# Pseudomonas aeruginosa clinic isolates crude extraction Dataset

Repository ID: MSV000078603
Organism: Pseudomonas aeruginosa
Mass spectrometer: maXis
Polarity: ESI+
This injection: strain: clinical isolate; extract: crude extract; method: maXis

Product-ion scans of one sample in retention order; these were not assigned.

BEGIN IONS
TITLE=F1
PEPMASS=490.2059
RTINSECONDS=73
429.8515 10
322.3807 8
321.2781 9
288.1078 12
274.1351 27
270.1035 10
244.1216 16
218.0809 16
217.1320 11
217.0772 61
205.1060 9
204.1055 9
203.0973 100
189.0815 26
185.0887 10
171.0735 11
169.0950 21
54.9207 8
END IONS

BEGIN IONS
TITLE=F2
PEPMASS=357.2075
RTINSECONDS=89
341.2300 24
339.2176 27
331.2188 18
321.2046 27
284.0809 38
272.8831 25
260.9191 17
250.9313 18
245.1281 25
244.1236 100
229.1465 26
228.1029 17
227.0980 60
221.0152 17
166.0647 18
148.0834 17
147.0732 60
130.0485 23
END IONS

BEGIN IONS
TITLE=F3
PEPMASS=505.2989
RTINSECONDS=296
502.2602 3
454.8065 3
388.8853 2
339.8830 3
322.8167 2
310.0899 4
290.8908 3
261.1633 17
260.1590 67
258.1443 7
246.1442 33
245.1686 16
244.1649 100
243.1517 4
232.1855 2
196.0043 3
91.8832 2
55.0196 2
END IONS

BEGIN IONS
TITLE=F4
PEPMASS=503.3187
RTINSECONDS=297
421.1453 3
402.1909 3
398.8273 3
300.8871 3
262.1696 3
261.1620 16
260.1592 80
258.1445 11
246.1647 3
246.1521 3
245.1694 19
244.1646 100
243.1527 5
242.1495 11
183.9135 3
159.0651 5
147.0586 3
63.0774 3
END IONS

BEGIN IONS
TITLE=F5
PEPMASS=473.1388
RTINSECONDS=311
473.1396 100
417.0780 49
410.1690 21
409.1674 83
404.3398 18
390.0537 17
382.0578 22
371.1306 20
361.9155 17
339.2856 17
309.1135 24
290.8976 17
286.1756 21
266.9753 34
253.9050 19
244.1669 44
217.1028 31
214.0830 20
END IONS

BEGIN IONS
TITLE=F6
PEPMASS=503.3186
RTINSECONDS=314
339.2137 2
330.8809 2
314.1098 2
261.1604 12
260.1596 74
258.1749 3
258.1468 4
246.1695 2
245.1675 20
244.1647 100
242.1544 3
211.0826 2
159.0653 4
END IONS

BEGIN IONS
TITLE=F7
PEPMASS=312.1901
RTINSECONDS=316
312.1885 42
294.9179 34
294.1814 32
260.8876 18
258.8942 34
225.1117 18
219.0798 18
209.0817 27
201.0785 19
198.0852 46
187.0830 23
185.0795 42
184.0710 89
183.0680 45
172.0713 51
166.0616 20
160.0697 34
159.0619 100
END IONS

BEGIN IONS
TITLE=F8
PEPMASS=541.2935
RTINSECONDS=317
498.4823 12
451.4778 10
428.8407 10
424.4802 8
395.4840 18
377.4670 12
374.1755 8
302.1727 8
300.1465 11
288.2898 9
286.1752 48
283.1405 37
282.1416 100
262.1716 11
261.1621 15
260.1600 86
234.9030 12
215.9204 9
END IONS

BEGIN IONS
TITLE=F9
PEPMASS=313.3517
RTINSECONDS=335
301.1588 12
298.2113 17
297.3313 39
296.9015 12
296.3257 100
296.1946 23
278.8997 10
276.9015 23
258.8900 17
256.2590 11
226.0887 12
188.0679 10
185.0833 10
184.0709 15
176.0632 11
175.0576 18
174.0511 12
159.0635 22
END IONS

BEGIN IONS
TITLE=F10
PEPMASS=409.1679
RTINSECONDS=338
409.1669 100
391.8510 15
368.8847 16
358.2318 17
357.2258 45
352.8662 26
345.2209 15
340.2131 29
339.2120 70
324.2262 22
322.3023 19
321.2024 41
314.8500 16
282.3446 16
274.8835 21
250.8904 16
223.9226 23
206.9435 14
END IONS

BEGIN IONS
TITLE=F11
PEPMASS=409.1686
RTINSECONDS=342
409.1699 100
406.2700 13
386.8900 19
375.2690 13
370.8740 21
359.2376 15
357.2242 19
355.8827 12
339.2128 60
334.8504 14
322.2098 17
321.2063 56
316.8668 13
312.8385 13
255.0561 13
249.8298 12
182.0891 13
170.0920 14
END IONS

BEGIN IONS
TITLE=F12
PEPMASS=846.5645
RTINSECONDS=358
808.0045 7
651.9097 5
590.1619 5
559.1550 5
495.0539 8
409.2502 5
367.2019 5
310.1796 5
290.1992 7
289.1954 27
288.1906 100
273.1976 12
272.1963 36
272.1411 5
270.8858 6
270.1811 16
152.0106 5
87.9789 5
END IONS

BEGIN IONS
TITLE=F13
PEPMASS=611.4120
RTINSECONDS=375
326.2044 14
326.1711 16
324.2262 6
315.2116 26
314.2067 100
312.1881 9
310.1744 6
308.1554 5
302.2070 7
299.2122 35
298.2092 73
297.2012 10
296.1978 28
289.1891 6
272.1969 6
257.9398 5
171.1408 8
153.0497 5
END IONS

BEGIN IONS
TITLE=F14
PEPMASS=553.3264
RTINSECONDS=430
553.3247 100
536.3216 4
535.3148 8
412.2108 4
409.2704 4
408.2744 11
407.2707 44
358.1848 10
357.1808 45
293.1651 4
270.1831 9
260.1613 10
258.1436 10
244.1283 4
237.1368 5
212.1308 8
211.1254 21
169.0426 4
END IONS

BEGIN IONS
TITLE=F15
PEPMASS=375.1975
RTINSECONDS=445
354.8892 77
351.3084 55
337.1603 59
336.8609 60
320.8862 51
317.2178 71
316.2187 100
283.0736 51
265.1548 49
264.1177 70
209.0548 52
202.0456 54
199.1019 51
166.0369 49
153.1230 88
143.0848 76
129.0511 72
109.0686 52
END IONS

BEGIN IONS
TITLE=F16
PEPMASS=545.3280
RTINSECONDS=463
529.3196 15
528.3225 27
527.3190 75
511.3062 22
510.3135 38
509.3098 100
427.2328 13
386.2201 13
385.1856 16
374.1178 10
341.1258 20
327.1099 10
318.0980 13
317.0850 17
313.0905 19
301.0915 19
300.0781 10
242.1513 20
END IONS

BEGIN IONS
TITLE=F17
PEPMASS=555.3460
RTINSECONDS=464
555.3430 58
553.3336 13
538.3426 40
537.3351 100
412.2062 12
411.1965 17
409.2783 32
385.2098 15
367.1295 10
357.1776 22
288.1879 15
287.1745 11
286.1721 11
272.1952 13
270.1764 28
261.1538 10
242.1510 12
185.0806 11
END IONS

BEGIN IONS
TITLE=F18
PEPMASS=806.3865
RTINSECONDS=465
806.3816 100
750.7891 7
687.1356 7
647.9190 7
596.5672 7
586.6929 8
520.7599 7
493.0158 8
479.3327 7
473.3204 9
427.2411 6
381.2535 7
350.7681 7
346.0900 6
304.1849 9
286.1824 7
191.0734 8
161.0354 8
END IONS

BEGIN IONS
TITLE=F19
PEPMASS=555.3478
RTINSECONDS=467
555.3447 18
553.3334 5
539.3387 11
538.3416 55
537.3390 100
357.1791 4
341.1269 6
313.0902 3
298.2118 5
296.1969 3
286.1713 5
284.1630 3
276.1662 4
272.1940 4
266.1479 3
260.1580 5
258.1422 4
244.1682 7
END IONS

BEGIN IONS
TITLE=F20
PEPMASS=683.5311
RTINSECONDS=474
681.4590 12
622.7473 11
547.2236 11
499.6539 12
499.2271 14
440.2732 13
407.6825 12
380.9351 16
371.2495 11
365.0402 13
354.2646 19
353.2598 100
341.3882 13
335.9342 11
332.2659 12
308.9017 11
144.0542 11
133.0962 13
END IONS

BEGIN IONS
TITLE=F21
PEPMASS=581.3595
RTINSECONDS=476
581.3597 61
566.3866 9
565.3571 8
564.3548 29
563.3522 100
436.3057 19
435.3013 21
413.1990 11
411.2013 15
385.2191 18
383.2042 8
353.1251 11
298.2108 12
296.1920 12
287.0194 12
286.1745 10
271.1838 11
239.1607 10
END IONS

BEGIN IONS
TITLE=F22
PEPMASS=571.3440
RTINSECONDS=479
571.3466 30
569.3448 36
554.3365 61
553.3366 100
479.2584 42
466.2411 20
465.2456 29
452.2356 24
437.2105 29
427.1880 33
423.1942 34
412.2058 36
411.1996 55
330.0838 18
313.0911 88
288.1887 27
286.1753 30
270.1784 31
END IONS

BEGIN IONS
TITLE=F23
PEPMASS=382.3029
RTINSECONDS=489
382.3034 100
380.2932 14
376.4644 3
325.2371 3
322.0702 3
299.0965 3
289.8740 3
286.8881 3
286.1743 3
282.8428 3
268.8926 3
263.9804 3
257.2502 3
251.1015 3
221.9180 3
184.0700 3
172.0707 6
72.0988 3
END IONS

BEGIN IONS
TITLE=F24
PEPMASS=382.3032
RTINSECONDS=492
382.3061 100
339.2212 9
333.8922 9
315.1542 10
314.2015 9
312.3849 9
296.8571 8
285.0986 8
273.1691 8
241.0520 8
225.8555 9
194.9448 8
191.0926 9
188.9968 9
172.0692 12
167.0447 8
159.0607 10
118.0812 14
END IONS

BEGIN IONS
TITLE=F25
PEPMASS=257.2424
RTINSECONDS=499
234.9360 8
216.9211 7
202.0801 8
200.9222 7
199.0907 7
198.9111 12
188.0636 16
187.0515 7
186.0502 27
175.0596 100
162.0517 7
159.0616 9
152.9477 8
147.0627 23
146.0566 9
131.0980 7
129.0676 7
65.9432 7
END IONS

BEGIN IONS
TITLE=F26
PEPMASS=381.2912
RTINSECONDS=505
361.2763 13
342.2266 15
341.2302 19
332.2146 19
331.2067 76
323.2183 15
314.2032 28
313.1998 100
297.1835 16
296.2824 14
296.1925 16
295.1888 60
286.1810 12
234.0746 12
209.1469 12
189.0415 12
130.9962 14
81.0752 13
END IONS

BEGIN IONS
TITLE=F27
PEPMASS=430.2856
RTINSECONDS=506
430.2849 100
375.2256 16
374.2205 18
346.2269 18
342.3149 14
331.2334 15
321.2177 15
319.1707 17
318.1652 54
313.2123 23
301.2054 21
287.8794 17
263.0974 19
260.1519 21
202.1191 16
161.0282 14
132.0860 16
120.0802 29
END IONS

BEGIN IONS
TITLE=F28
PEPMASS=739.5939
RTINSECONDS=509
722.7055 5
697.4980 5
694.4302 5
627.0980 5
625.2863 5
385.2252 5
383.2935 12
382.2982 23
381.2902 100
379.3113 5
371.7478 5
348.2247 5
330.2025 5
287.9064 5
286.9352 5
223.0365 5
212.7493 5
179.8629 5
END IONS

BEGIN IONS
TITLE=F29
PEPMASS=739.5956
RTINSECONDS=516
383.2974 6
382.2942 31
381.2908 100
379.2865 3
378.7859 8
378.2839 15
END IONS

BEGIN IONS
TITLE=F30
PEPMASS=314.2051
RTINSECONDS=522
314.2034 100
290.2670 15
246.1057 18
212.9118 15
202.0825 21
199.0598 18
188.0665 19
187.0640 15
186.0758 15
186.0518 37
183.0379 15
176.0594 20
175.0588 99
174.0493 20
158.0607 17
146.0558 24
130.0638 19
97.1208 16
END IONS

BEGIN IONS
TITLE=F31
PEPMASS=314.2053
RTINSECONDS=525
314.2054 100
260.9256 12
243.7524 13
230.1201 12
202.0826 23
198.0886 23
194.0820 15
188.0661 64
186.0568 19
176.0664 12
175.0586 61
174.0474 24
163.0432 14
161.0505 14
160.0689 23
146.0542 13
145.0826 16
116.0432 12
END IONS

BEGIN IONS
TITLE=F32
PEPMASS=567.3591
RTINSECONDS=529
567.3661 20
565.3486 15
564.4101 12
330.1724 13
329.1666 30
327.1516 89
314.2063 17
313.1712 18
312.1537 14
288.1947 14
286.1722 35
285.2228 13
284.1587 13
279.1887 20
278.1765 30
277.1717 100
158.1432 11
143.1794 11
END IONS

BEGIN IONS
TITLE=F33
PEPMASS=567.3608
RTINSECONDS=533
504.3526 10
452.2777 8
392.2410 10
370.2548 7
330.1750 9
330.1519 10
329.2129 10
329.1610 8
328.1619 11
327.1526 40
313.1699 8
288.1877 10
286.1740 21
284.1583 9
279.1898 9
278.1752 20
277.1724 100
270.1761 9
END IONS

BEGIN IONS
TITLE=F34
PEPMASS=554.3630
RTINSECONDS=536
554.3593 100
552.4940 10
552.3560 22
551.3462 58
529.3923 12
498.4986 11
437.2983 10
378.7332 9
371.7325 11
341.2118 12
312.8737 11
288.1853 10
286.1781 10
239.0549 10
230.1533 9
220.9413 11
177.0491 9
111.1150 11
END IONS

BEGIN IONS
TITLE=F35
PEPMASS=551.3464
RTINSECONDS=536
551.3445 100
549.3309 82
496.3692 22
491.3217 17
489.3123 37
437.2006 19
389.2646 16
379.1964 31
371.2073 18
286.1717 34
281.1269 27
235.2049 16
225.0697 22
207.0654 30
186.0681 18
185.0767 34
167.0709 18
123.0827 17
END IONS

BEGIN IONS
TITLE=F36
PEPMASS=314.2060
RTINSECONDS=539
314.2071 100
269.9733 15
250.7424 14
214.0452 12
202.0828 21
201.0770 13
198.0881 13
189.0679 17
188.0677 43
184.0754 21
176.0624 19
175.0607 59
174.0501 26
158.0596 12
157.8857 13
154.0671 13
146.0568 34
106.1113 12
END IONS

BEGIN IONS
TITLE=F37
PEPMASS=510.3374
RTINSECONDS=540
510.3349 100
507.3618 11
507.2963 8
354.2823 8
345.2727 13
341.2338 10
331.2624 8
323.2271 10
322.2559 7
285.2766 12
273.7316 8
250.9692 11
203.8194 8
188.0998 7
175.1407 8
166.0924 8
144.0662 9
111.1171 8
END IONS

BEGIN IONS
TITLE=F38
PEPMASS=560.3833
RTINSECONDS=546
560.3818 100
558.3685 61
557.4303 8
503.3218 13
453.7383 9
452.8066 9
452.2312 9
451.2195 17
449.2669 8
448.2629 22
446.2454 20
391.2002 17
355.6539 8
334.1267 13
330.8907 8
225.0670 9
197.0773 22
179.0661 18
END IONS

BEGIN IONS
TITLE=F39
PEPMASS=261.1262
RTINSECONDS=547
261.1263 7
238.0412 8
216.9241 7
212.9553 7
189.0772 14
188.0687 11
184.0754 7
176.0615 13
175.0584 100
174.8408 9
159.0690 13
158.0610 7
147.0644 10
143.9922 7
130.0639 7
120.9646 7
83.9497 8
62.0485 8
END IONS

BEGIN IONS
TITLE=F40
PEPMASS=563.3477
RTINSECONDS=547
563.3447 100
561.3879 29
560.3782 29
504.3421 24
503.3300 37
451.2295 22
448.2577 31
391.2087 18
339.0900 17
286.1797 24
277.1739 38
226.9447 26
199.1103 16
197.0746 35
180.0718 30
179.0651 28
175.0578 19
120.9918 16
END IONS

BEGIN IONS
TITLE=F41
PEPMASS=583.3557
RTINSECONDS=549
583.3539 100
443.7147 9
424.3598 10
401.2183 12
378.8920 9
363.0516 8
356.2243 9
305.1849 9
288.1848 10
277.1686 12
269.0067 10
261.9741 9
261.1056 9
204.7717 13
181.0412 10
157.0945 8
147.0321 9
105.0689 9
END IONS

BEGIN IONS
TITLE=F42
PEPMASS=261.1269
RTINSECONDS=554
259.1455 11
259.0911 11
200.1079 11
189.0707 18
188.0670 24
183.0621 11
176.0596 21
175.0590 100
174.9565 11
174.0553 11
172.0784 12
168.0695 14
159.0674 17
147.0666 21
146.0622 15
120.0018 16
119.0775 11
45.9904 12
END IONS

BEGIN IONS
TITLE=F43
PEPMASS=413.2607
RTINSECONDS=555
413.2649 49
379.2870 10
369.1599 9
311.0371 10
302.1370 39
301.1345 100
301.1009 8
288.2136 9
273.7217 8
261.0638 8
214.1005 9
203.0732 8
189.0117 82
186.1619 9
175.0644 8
172.0014 11
171.0032 38
168.8233 8
END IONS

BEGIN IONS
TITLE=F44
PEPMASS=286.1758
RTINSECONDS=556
286.1741 73
206.9659 10
202.0825 10
200.0664 15
198.0850 9
189.0711 18
188.0676 43
187.0504 30
186.0520 95
176.0633 30
175.0597 100
175.0144 10
174.0546 27
159.0627 10
147.0647 15
146.0570 12
134.0638 12
113.0565 13
END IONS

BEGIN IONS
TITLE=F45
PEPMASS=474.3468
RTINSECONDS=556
474.3485 100
472.3261 17
417.2914 12
413.2603 9
406.8275 8
365.1867 22
363.2297 8
362.2239 34
361.1802 14
360.2123 8
355.1027 9
331.1313 8
305.1678 12
277.0125 11
250.1050 8
204.9767 8
163.1550 11
153.0547 10
END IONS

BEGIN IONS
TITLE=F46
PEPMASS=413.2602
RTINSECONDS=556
413.2592 44
372.2350 10
371.1651 11
365.3139 10
363.2828 11
344.0062 10
322.8632 10
302.1424 18
301.1352 100
300.8787 16
228.7673 10
190.0146 22
189.9588 10
189.0118 93
172.0040 12
171.0032 14
147.0828 9
93.0614 10
END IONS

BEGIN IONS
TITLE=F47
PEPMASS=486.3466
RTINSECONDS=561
486.3468 100
484.3669 4
483.4043 6
443.2079 4
439.1721 5
420.8434 6
420.2968 4
375.2277 11
374.2228 66
367.9647 4
328.2284 4
323.2206 4
317.1418 4
300.1569 5
262.0958 12
226.9509 4
206.1003 5
157.0994 4
END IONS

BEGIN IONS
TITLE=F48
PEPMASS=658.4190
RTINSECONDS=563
658.4221 100
656.4818 10
599.4033 10
598.3900 9
495.2797 6
455.2776 9
432.3336 7
410.8090 8
405.0442 6
337.1092 6
310.1509 7
302.1624 7
292.1468 10
278.8893 7
246.1415 11
234.1080 7
134.0892 6
130.0253 6
END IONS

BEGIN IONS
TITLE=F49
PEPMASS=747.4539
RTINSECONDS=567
747.4539 100
745.4902 49
744.4602 21
709.4841 15
687.4799 16
613.6920 16
611.7374 16
596.7616 16
590.5099 35
575.5068 15
479.1499 21
463.8781 14
442.2871 15
423.1560 18
420.3579 16
205.0764 15
164.0035 20
125.0923 14
END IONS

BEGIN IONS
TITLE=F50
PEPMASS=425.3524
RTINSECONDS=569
425.3514 100
406.0295 5
397.3193 6
370.1350 5
360.8417 7
354.6530 5
342.8451 7
326.0770 6
286.8881 5
286.1676 6
272.7386 5
240.9138 6
226.8939 5
223.9018 5
184.8940 5
175.0591 5
136.1376 5
136.1051 5
END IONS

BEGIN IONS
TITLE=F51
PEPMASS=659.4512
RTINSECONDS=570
659.4489 100
629.1020 15
600.4329 32
599.4318 60
577.4489 24
547.3259 15
524.7847 18
471.7854 17
430.8521 14
424.2410 14
343.0329 14
339.2087 15
326.8748 14
321.8650 16
308.9072 23
307.2140 14
249.1041 14
158.9607 25
END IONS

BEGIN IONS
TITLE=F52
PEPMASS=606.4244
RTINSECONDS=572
604.4097 12
547.4120 15
546.4069 25
435.2894 15
434.2841 41
416.2755 17
388.2746 13
326.2207 14
323.1525 20
322.1585 100
304.1482 32
276.1549 39
250.1758 15
240.1203 12
234.0807 14
226.9521 17
217.1116 19
112.0479 13
END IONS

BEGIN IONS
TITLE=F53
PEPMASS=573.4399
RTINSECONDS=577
371.1498 26
322.2331 37
321.2357 100
303.2248 39
300.8930 29
294.3239 17
294.2164 28
293.2038 92
292.7052 17
288.1884 36
287.1375 17
286.1709 23
276.7642 17
238.9658 16
213.0707 25
141.8947 16
139.0775 21
121.0674 18
END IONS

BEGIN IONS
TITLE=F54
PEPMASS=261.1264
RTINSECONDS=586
261.1265 28
239.8029 14
230.1201 12
216.0636 12
213.0947 11
206.9149 12
202.0795 11
189.0717 18
188.0662 21
186.0913 12
176.0608 12
175.0589 100
175.0223 15
174.0789 15
147.0647 20
146.0551 19
117.8824 12
108.0377 12
END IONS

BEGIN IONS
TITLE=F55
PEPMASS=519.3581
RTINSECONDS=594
519.3567 100
517.3766 6
516.2217 2
487.1111 2
479.6681 2
460.9440 2
440.0562 2
408.2393 9
407.2325 32
396.1862 2
358.1038 2
335.9634 2
299.0518 2
295.1111 3
277.0952 2
250.0657 2
193.0208 2
175.0065 2
END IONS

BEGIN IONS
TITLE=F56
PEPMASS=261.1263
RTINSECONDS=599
248.1256 23
246.1189 19
233.1109 20
232.1159 17
201.1052 18
196.8797 19
189.0739 27
188.0671 43
187.0585 16
177.1152 17
177.0636 16
176.0653 32
175.0596 100
147.0628 30
132.0425 16
119.0688 18
83.1062 19
73.9036 20
END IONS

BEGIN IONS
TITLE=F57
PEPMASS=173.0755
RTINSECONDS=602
171.0871 14
170.0946 15
161.0076 14
160.0965 100
159.0871 73
157.0845 43
156.0803 18
152.9046 20
146.0819 16
145.0733 32
144.0764 26
143.0681 17
142.0654 14
141.0383 23
129.0676 15
116.0591 17
115.0554 29
80.9123 17
END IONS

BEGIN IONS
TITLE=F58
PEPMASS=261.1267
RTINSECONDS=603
261.1281 16
249.1190 10
248.1207 16
247.1115 9
245.1176 10
234.1354 9
219.2446 10
202.0773 10
188.0657 27
176.0623 9
175.0597 100
162.0506 10
148.0735 9
147.0597 20
146.0569 26
119.0710 11
116.0539 11
114.8400 9
END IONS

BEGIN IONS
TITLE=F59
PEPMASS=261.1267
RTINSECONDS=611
248.1278 17
217.0969 15
202.0798 11
189.0771 21
188.0599 16
187.0640 17
176.0639 29
175.0589 100
174.0497 14
162.0494 12
160.0751 12
159.0601 14
158.0590 11
152.8234 11
147.0648 16
142.0677 10
78.0468 12
66.0709 11
END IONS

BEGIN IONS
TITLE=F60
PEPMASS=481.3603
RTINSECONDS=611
481.3604 100
380.3452 8
314.1785 18
313.1808 26
312.1666 14
276.0169 9
265.9684 12
264.1974 18
263.1935 33
263.0569 8
250.1663 8
241.1539 9
240.1449 8
230.2680 12
226.9539 8
107.9612 8
87.0152 9
52.9546 8
END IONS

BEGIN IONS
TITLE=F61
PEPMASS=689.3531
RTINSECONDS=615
650.0675 6
554.3846 26
553.5558 6
553.3799 100
553.1394 5
549.5665 6
315.1648 7
314.1780 10
313.1749 31
264.1937 6
263.2010 6
239.2549 6
211.9696 7
210.9682 7
186.7839 6
162.1302 7
161.0992 19
158.0932 7
END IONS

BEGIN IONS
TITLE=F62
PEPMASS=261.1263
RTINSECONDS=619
261.1278 65
248.1307 21
217.1761 22
204.1006 19
203.0874 20
201.1080 27
190.0849 26
189.0654 22
188.0747 25
176.0654 19
175.0595 100
161.0379 19
159.0664 25
158.9748 22
146.0620 44
134.0615 20
104.9710 22
67.0250 25
END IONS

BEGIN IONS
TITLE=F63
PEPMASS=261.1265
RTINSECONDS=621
261.1255 20
248.1208 15
247.1232 32
245.1175 24
204.1773 16
189.0751 24
177.0682 17
176.0629 25
175.0581 100
164.0607 15
160.0711 15
159.8487 17
159.0703 20
154.0628 19
147.0616 19
146.0540 15
130.0616 17
120.0432 17
END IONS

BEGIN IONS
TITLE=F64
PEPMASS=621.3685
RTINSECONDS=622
619.4038 4
555.3746 5
554.3818 19
553.3796 68
549.8043 3
346.1603 3
315.1705 7
315.0765 3
314.2932 3
314.1785 16
313.1747 100
312.1669 5
281.9337 4
264.1937 4
264.1549 3
263.1870 4
244.1656 4
215.9818 3
END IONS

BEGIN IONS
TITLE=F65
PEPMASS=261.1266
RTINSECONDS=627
261.1263 18
259.2096 11
248.1207 11
215.1553 11
191.0871 12
190.0739 12
189.0739 10
188.0610 22
186.9198 12
176.0643 37
175.0603 100
159.0711 16
155.0147 10
147.0683 11
146.0581 22
133.0455 13
130.0570 11
73.0409 13
END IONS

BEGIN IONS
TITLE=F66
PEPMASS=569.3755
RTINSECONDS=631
569.3773 100
567.3956 8
566.3864 6
469.0546 5
443.2179 4
425.1346 4
414.2914 4
365.1808 4
350.2207 4
329.1737 4
314.1805 5
313.1752 8
277.2111 4
226.9479 59
222.9444 4
204.0608 4
158.9592 14
64.9793 6
END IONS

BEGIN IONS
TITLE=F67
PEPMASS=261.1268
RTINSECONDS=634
245.1362 12
236.0660 19
234.1087 12
196.1631 15
189.0880 15
189.0606 13
188.0678 24
186.1022 13
186.0832 34
176.0589 40
175.0592 100
164.0913 12
162.0460 12
159.0683 13
158.0982 14
147.0667 12
146.8561 12
146.0573 17
END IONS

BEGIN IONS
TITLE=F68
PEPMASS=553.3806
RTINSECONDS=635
553.3782 24
551.3452 4
548.7993 3
466.2931 3
315.1741 7
314.1760 18
313.1748 100
312.1676 6
297.1720 5
287.2015 3
263.1906 13
260.1570 3
256.8261 3
229.0683 3
226.9420 5
205.0109 3
158.9597 5
90.0224 3
END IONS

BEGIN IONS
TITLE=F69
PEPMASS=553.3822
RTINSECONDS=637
553.3831 28
551.3438 7
550.4435 4
488.3807 5
485.1070 5
315.1774 13
314.1789 34
313.1758 100
297.1835 4
286.1751 7
282.8963 4
263.1896 19
216.9192 7
177.0914 4
175.9392 5
149.9382 6
132.9859 5
99.8726 5
END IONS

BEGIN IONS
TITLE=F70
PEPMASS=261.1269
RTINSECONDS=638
261.1262 42
248.1242 16
247.1408 17
246.1137 15
245.1144 31
188.0646 35
187.0504 16
176.0673 42
175.0590 100
160.0651 16
159.0642 19
152.0008 18
147.0675 30
133.0455 14
112.0058 15
105.0302 16
76.0322 15
60.0006 17
END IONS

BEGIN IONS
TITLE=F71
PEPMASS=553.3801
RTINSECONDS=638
553.3858 20
551.6014 6
551.3475 6
522.2316 5
506.4930 5
502.7978 5
496.0546 5
315.1730 11
314.1784 29
313.1758 100
309.7958 5
297.9315 5
264.1970 5
263.1904 12
261.1152 6
140.9604 5
138.0403 5
91.0102 5
END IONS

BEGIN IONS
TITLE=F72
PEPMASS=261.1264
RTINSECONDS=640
261.1256 37
247.1271 22
245.1082 17
200.0657 20
188.0650 28
186.0927 16
177.0649 31
175.0571 100
162.0599 19
159.0635 24
158.0592 21
147.0708 20
144.0829 18
134.0546 19
130.0616 17
126.0864 16
106.0662 16
90.0356 18
END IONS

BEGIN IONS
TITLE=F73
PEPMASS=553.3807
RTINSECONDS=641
553.3789 24
551.3591 20
315.8219 6
315.1641 7
314.1801 17
313.2266 5
313.1751 100
288.1934 5
271.1806 4
270.1759 9
266.2669 5
263.1926 7
225.0163 5
203.0335 5
199.8492 5
158.9676 5
131.8895 5
67.9892 5
END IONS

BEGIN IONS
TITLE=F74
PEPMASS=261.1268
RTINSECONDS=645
261.1249 26
259.1362 16
248.1296 20
214.1325 19
202.1361 16
201.0742 16
188.0616 16
176.0603 34
175.0584 100
174.1944 19
172.0752 17
162.0545 14
147.0627 15
138.0076 16
122.9459 19
111.1381 21
107.9840 17
65.9659 18
END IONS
